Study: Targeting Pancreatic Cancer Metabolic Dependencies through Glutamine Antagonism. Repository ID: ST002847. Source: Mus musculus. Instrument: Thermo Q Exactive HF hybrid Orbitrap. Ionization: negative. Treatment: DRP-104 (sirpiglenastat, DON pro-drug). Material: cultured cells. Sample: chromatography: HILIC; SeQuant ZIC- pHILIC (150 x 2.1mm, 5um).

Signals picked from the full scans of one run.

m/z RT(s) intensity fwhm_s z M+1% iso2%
390.867 874 3.5e4 28 1 26 -
276.894 875 5.9e4 39 - - -
118.950 875 5.1e4 93 - - -
154.946 875 4.2e4 52 - - -
118.997 875 3.4e4 9 - - -
77.993 875 2.9e4 7 - - -
134.864 877 8.4e4 51 - - -
185.030 877 4.3e4 23 - - -
121.848 877 3.6e4 8 - - -
313.890 877 3.5e4 27 - - -
121.869 877 3.4e4 7 - - -
338.065 878 1.5e5 13 1 9 -
149.008 878 6.0e4 14 - - -
158.943 878 3.7e4 22 - - -
77.970 878 3.2e4 12 - - -
121.824 878 3.1e4 10 - - -
136.861 878 2.6e4 38 - - -
94.962 879 8.5e4 12 - - -
78.945 879 8.4e4 19 - - -
91.005 879 4.3e4 12 - - -
121.847 879 4.0e4 14 - - -
175.946 879 3.2e4 13 - - -
94.991 879 3.2e4 80 - - -
238.909 879 2.9e4 33 - - -
111.007 879 2.9e4 50 - - -
190.035 881 3.4e4 15 - - -
118.997 881 2.9e4 29 - - -
121.845 883 2.8e4 8 - - -
172.957 884 1.7e5 47 - - -
96.986 884 1.1e5 9 - - -
121.869 884 2.9e4 17 - - -
236.022 886 1.3e5 12 1 6 -
196.928 886 4.0e4 63 - - -
158.943 886 3.6e4 48 - - -
77.993 886 2.9e4 18 - - -
121.825 887 3.6e4 16 - - -
136.862 889 2.7e4 11 - - -
121.847 891 3.3e4 13 - - -
168.980 892 9.2e4 13 - - -
94.963 892 8.2e4 18 - - -
